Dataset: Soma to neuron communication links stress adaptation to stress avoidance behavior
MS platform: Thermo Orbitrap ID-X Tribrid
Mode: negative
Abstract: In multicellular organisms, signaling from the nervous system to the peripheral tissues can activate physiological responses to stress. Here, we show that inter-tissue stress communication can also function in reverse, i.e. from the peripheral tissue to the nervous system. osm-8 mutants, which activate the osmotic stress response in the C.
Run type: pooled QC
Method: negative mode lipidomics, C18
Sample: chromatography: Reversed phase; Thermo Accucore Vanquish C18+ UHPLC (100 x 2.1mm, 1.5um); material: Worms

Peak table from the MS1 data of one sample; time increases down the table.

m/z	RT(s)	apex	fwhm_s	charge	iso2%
555.3835	565	2.6e5	8	1	-
643.5147	565	2.1e5	8	1	-
396.3479	565	1.0e5	8	-	-
920.5617	565	6.8e4	11	-	-
867.5495	565	4.5e4	8	-	-
499.3271	565	4.3e4	35	-	-
693.4728	566	3.4e5	11	1	12
834.5280	566	9.1e4	8	1	-
721.4806	566	6.7e4	9	-	-
439.3059	566	5.3e4	35	-	-
499.3636	566	4.8e4	21	-	-
491.2129	566	4.5e4	37	-	-
697.4803	568	1.4e5	9	-	-
724.4915	569	3.9e5	9	1	-
485.4570	569	3.0e5	8	1	-
745.5016	569	8.7e4	6	-	-
744.5538	569	5.4e4	15	-	-
309.2796	569	5.0e4	73	-	-
851.5625	571	1.4e5	12	-	-
810.5277	571	1.4e5	8	1	-
752.5222	571	1.0e5	24	-	-
453.3581	571	6.3e4	55	-	-
483.3321	571	5.8e4	219	-	-
439.3423	571	4.7e4	29	-	-
699.4791	571	4.3e4	17	-	-
815.5627	572	3.7e5	11	1	-
864.6296	572	1.6e5	11	1	-
864.6171	572	1.5e5	6	-	-
442.3898	572	1.2e5	8	-	-
774.5063	572	8.9e4	11	-	-
659.4658	572	8.4e4	9	-	-
740.5229	572	6.8e4	9	-	-
762.5638	572	4.6e4	6	-	-
946.5771	574	2.2e5	24	1	19
791.4859	574	9.6e4	8	-	-
566.4786	574	7.4e4	8	-	-
648.4604	575	2.7e5	9	1	-
366.3372	575	1.9e5	8	-	-
367.3406	575	8.9e4	6	-	-
381.3733	575	7.1e4	43	-	-
784.5128	575	6.0e4	11	-	-
402.2209	575	4.9e4	24	-	-
587.3068	575	4.4e4	24	-	-
772.5123	577	2.8e5	9	1	-
734.4967	577	8.2e4	8	-	-
339.2173	578	4.5e4	38	-	-
761.5803	580	1.8e5	9	1	-
685.4804	580	7.1e4	8	-	-
792.5175	581	3.2e5	8	1	-
760.5121	581	1.4e5	9	1	-
369.2278	581	6.4e4	164	-	-
485.3114	581	5.1e4	40	-	-
739.5392	583	4.0e5	8	-	-
462.2422	583	5.1e4	88	-	-
934.5774	584	1.2e5	9	1	-
795.5169	584	1.1e5	6	-	-
884.5616	584	9.5e4	11	1	-
476.2577	584	4.6e4	70	-	-
735.4961	586	1.1e5	9	-	-
261.1705	586	4.7e4	35	-	-
922.5775	588	1.5e5	14	1	-
806.5333	588	7.3e4	6	-	-
420.2315	588	4.7e4	64	-	-
878.5901	589	1.7e5	11	1	-
752.5225	589	1.7e5	11	1	-
589.2860	589	5.0e4	87	-	-
764.5226	591	1.5e5	11	1	-
700.3234	591	1.0e5	18	-	-
755.4854	591	6.4e4	8	-	-
281.1756	591	5.4e4	53	-	-
747.4962	592	4.0e5	9	1	-
772.5123	592	2.4e5	9	-	-
742.5371	592	6.4e4	8	-	-
437.2386	592	5.7e4	24	-	-
796.5486	592	5.3e4	12	-	-
545.3325	592	4.8e4	18	-	-
797.5328	594	4.9e4	8	-	-
972.5931	595	1.5e5	12	1	-
643.5148	595	1.3e5	8	-	-
828.5750	597	3.4e5	11	-	-
739.4784	597	1.6e5	8	1	-
740.5228	597	6.8e4	9	-	-
790.5596	598	3.3e5	9	1	-
897.5471	598	1.4e5	8	1	-
723.4958	598	7.3e4	12	-	-
365.2670	598	5.7e4	29	-	-
686.4754	600	2.2e5	9	-	-
788.5225	600	1.5e5	8	1	-
505.2285	600	5.5e4	70	-	-
810.5282	601	9.9e4	17	1	-
355.2486	601	7.5e4	528	-	-
517.2285	601	5.8e4	53	-	-
551.3069	601	5.1e4	18	-	-
416.2366	601	4.8e4	104	-	-
761.5803	603	1.4e5	9	-	-
730.5023	603	1.2e5	9	-	-
884.5619	603	1.1e5	8	-	-
427.2697	603	6.2e4	279	-	-
301.0926	603	5.6e4	91	-	-
331.2124	603	4.9e4	120	-	-
457.3166	603	4.8e4	56	-	-
483.3686	603	4.8e4	111	-	-
489.3065	603	4.5e4	14	-	-
349.1863	603	4.5e4	44	-	-
766.5376	604	2.0e5	11	1	-
818.4942	604	1.9e5	9	1	-
733.5018	604	1.6e5	9	1	-
1480.0378	604	1.4e5	6	1	-
485.2387	604	7.4e4	221	-	-
848.5428	604	7.2e4	6	-	-
455.2283	604	7.1e4	221	-	-
455.3737	604	5.1e4	56	-	-
756.5172	606	2.3e5	9	1	-
373.2227	606	1.0e5	446	-	-
343.2486	606	7.7e4	434	-	-
334.1586	606	6.1e4	35	-	-
575.3433	606	5.9e4	227	-	-
427.3424	606	5.9e4	186	-	-
469.3166	606	4.7e4	85	-	-
497.3115	606	4.6e4	30	-	-
301.1656	607	4.0e5	21	1	-
728.5227	607	2.9e5	8	1	-
778.5383	607	1.5e5	9	1	-
621.3051	607	9.9e4	9	-	-
289.9925	607	5.2e4	38	-	-
409.3318	607	5.1e4	113	-	-
453.3945	607	5.0e4	32	-	-
603.3020	607	4.9e4	18	-	-
401.2903	607	4.7e4	40	-	-
759.5171	609	3.6e5	9	-	-
648.3240	609	3.2e5	11	1	-
711.4959	609	3.0e5	9	-	-
589.3226	609	1.4e5	11	1	-
1349.8456	609	1.3e5	8	-	-
731.3860	609	1.0e5	17	-	-
569.2963	609	9.7e4	11	1	-
699.3214	609	9.4e4	9	-	-
1348.8431	609	9.0e4	6	-	-
515.2858	609	8.0e4	299	-	-
732.3887	609	8.0e4	11	-	-
669.4728	609	6.4e4	11	-	-
789.6090	609	5.9e4	6	-	-
471.3322	609	4.8e4	68	-	-
534.3000	609	4.6e4	15	-	-
362.1899	609	4.4e4	14	-	-
844.5095	610	2.3e5	11	1	-
585.2978	610	1.5e5	8	-	-
667.3317	610	1.1e5	11	1	-
585.3527	610	1.1e5	8	-	-
798.5277	610	1.1e5	8	-	-
793.6067	610	7.9e4	6	-	-
745.4018	610	6.3e4	11	-	-
661.3441	610	5.8e4	9	-	-
631.3331	610	5.0e4	17	-	-
448.2265	610	4.6e4	12	-	-
417.2126	612	2.6e5	642	-	-
692.3227	612	2.4e5	8	1	-
419.2645	612	7.8e4	209	-	-
673.4808	612	7.8e4	11	-	-
739.5721	612	5.8e4	8	-	-
411.2020	612	5.7e4	163	-	-
499.3272	612	5.7e4	30	-	-
559.2756	612	5.5e4	142	-	-
474.2858	612	4.8e4	11	-	-
770.5328	612	4.4e4	14	-	-
302.1324	612	4.3e4	21	-	-
779.4857	613	9.9e4	9	-	-
561.3277	613	7.5e4	85	-	-
295.1185	613	6.7e4	203	-	-
270.2518	613	4.8e4	190	-	-
478.2372	613	4.7e4	30	-	-
257.0665	613	4.5e4	18	-	-
577.2865	613	4.4e4	24	-	-
724.5144	615	1.3e5	8	1	-
838.5587	615	1.1e5	9	-	-
441.3217	615	6.4e4	598	-	-
434.2109	615	6.2e4	434	-	-
358.1948	615	6.0e4	399	-	-
934.5773	616	1.5e5	11	1	-
705.4726	616	1.4e5	8	1	-
722.4636	616	8.7e4	12	-	-
295.2277	616	8.2e4	33	-	-
280.2361	616	6.5e4	422	-	-
825.5457	616	6.4e4	12	-	-
702.4735	616	5.8e4	9	-	-
861.5483	618	2.4e5	9	1	-
781.5034	618	7.0e4	9	-	-
314.0097	618	6.3e4	62	-	-
353.1601	618	5.8e4	574	-	-
365.2673	618	4.8e4	37	-	-
383.3162	618	4.7e4	87	-	-
790.5592	619	3.9e5	9	-	-
897.5482	619	1.5e5	8	1	-
910.5771	619	7.2e4	9	-	-
816.5535	619	7.2e4	8	-	-
521.2599	619	5.8e4	110	-	-
485.3115	619	4.9e4	76	-	-
388.2053	619	4.8e4	129	-	-
792.5657	619	4.7e4	8	-	-
411.2383	619	4.4e4	15	-	-
